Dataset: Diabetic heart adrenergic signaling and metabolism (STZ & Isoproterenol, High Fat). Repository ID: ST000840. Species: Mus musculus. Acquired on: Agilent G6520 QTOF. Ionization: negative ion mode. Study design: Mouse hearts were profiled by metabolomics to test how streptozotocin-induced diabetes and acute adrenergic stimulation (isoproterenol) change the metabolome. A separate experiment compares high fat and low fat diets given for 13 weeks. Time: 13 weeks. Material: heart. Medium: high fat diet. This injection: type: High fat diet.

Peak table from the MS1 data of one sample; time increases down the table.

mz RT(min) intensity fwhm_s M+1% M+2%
150.977 21.83 2.3e3 33 - -
796.995 21.83 8.4e2 20 - -
373.029 21.85 1.3e3 33 - -
737.027 21.85 1.1e3 26 - -
654.109 21.85 9.1e2 26 - -
1088.076 21.85 8.7e2 26 - -
761.017 21.85 8.1e2 33 48 -
739.035 21.87 4.2e3 30 - -
1066.097 21.87 2.6e3 25 - -
510.970 21.87 2.4e3 30 29 -
564.948 21.87 1.5e3 23 - -
452.006 21.87 8.2e2 28 - -
755.024 21.88 4.4e3 30 - -
466.982 21.88 2.7e3 23 - -
658.937 21.88 1.7e3 20 - -
426.996 21.90 3.2e3 18 - -
1067.080 21.90 1.6e3 20 - -
408.996 21.90 1.3e3 25 - -
306.982 21.90 9.2e2 7 - -
588.947 21.92 1.5e3 25 - -
390.996 21.93 2.6e3 37 - -
247.049 21.93 1.1e3 7 - -
698.075 21.93 1.1e3 8 - -
442.945 21.95 1.7e3 39 - -
777.007 21.95 1.3e3 33 - -
371.018 21.95 1.3e3 17 - -
422.956 21.95 9.6e2 32 - -
450.005 21.96 1.2e3 31 - -
405.992 21.96 1.1e3 23 - -
192.986 21.98 1.6e3 31 - -
466.984 22.00 1.9e3 14 - -
350.044 22.00 1.3e3 9 - -
428.970 22.00 1.1e3 17 - -
602.907 22.00 8.5e2 10 - -
524.935 22.01 2.3e3 14 36 -
178.885 22.01 2.0e3 13 - -
192.907 22.03 2.9e3 12 - -
177.891 22.03 1.9e3 14 - -
135.892 22.03 1.8e3 10 - -
270.884 22.03 1.7e3 9 - -
117.927 22.03 1.1e3 13 - -
132.898 22.03 9.3e2 11 - -
196.900 22.05 4.4e3 15 - -
159.889 22.05 2.0e3 12 - -
274.876 22.08 3.4e3 16 - -
428.831 22.08 1.2e3 15 - -
174.898 22.08 9.5e2 9 - -
432.992 22.11 9.9e2 8 - -
156.944 22.11 9.7e2 10 - -
350.038 22.13 1.0e3 5 - -
563.948 22.15 9.0e2 5 - -
637.101 22.20 2.5e3 5 32 -
404.123 22.20 1.0e3 11 - -
303.078 22.21 3.1e3 9 - -
115.001 22.21 1.3e3 10 - -
280.004 22.21 1.1e3 10 - -
317.097 22.21 1.0e3 8 - -
155.042 22.23 4.4e3 9 - -
168.026 22.23 2.6e3 8 - -
311.043 22.23 1.6e3 8 - -
227.062 22.23 1.5e3 7 - -
202.030 22.23 1.4e3 8 - -
285.068 22.23 1.4e3 7 - -
173.053 22.23 1.4e3 9 - -
132.027 22.25 4.2e3 8 - -
646.104 22.25 2.0e3 8 - -
96.007 22.25 1.4e3 8 - -
397.992 22.25 1.4e3 8 - -
116.957 22.25 1.2e3 18 - -
259.916 22.25 1.2e3 15 - -
325.099 22.25 1.1e3 7 - -
457.099 22.25 8.3e2 8 - -
369.556 22.26 1.4e3 8 - -
331.568 22.26 1.4e3 8 - -
389.060 22.26 9.9e2 7 - -
280.233 22.26 9.3e2 29 - -
684.124 22.28 2.6e3 9 36 -
233.052 22.28 8.4e2 10 - -
513.981 22.30 2.0e3 9 - -
700.097 22.30 1.1e3 9 - -
686.108 22.31 1.3e3 10 32 -
275.012 22.33 1.6e3 9 - -
433.286 22.36 1.2e3 90 - -
203.053 22.36 1.2e3 11 - -
603.950 22.38 1.1e3 22 - -
124.004 22.38 9.4e2 21 - -
288.904 22.43 3.4e3 15 - -
665.056 22.43 3.3e3 9 26 -
310.896 22.43 2.1e3 15 - -
687.038 22.43 8.8e2 7 - -
208.930 22.45 4.0e3 18 - -
332.023 22.45 1.3e3 11 - -
287.905 22.45 1.2e3 14 - -
116.953 22.45 1.1e3 8 - -
214.909 22.46 1.6e3 16 - -
157.010 22.46 1.0e3 7 - -
364.882 22.48 1.8e3 16 - -
125.023 22.50 1.2e3 8 - -
309.004 22.50 9.8e2 9 - -
580.033 22.50 9.2e2 36 - -
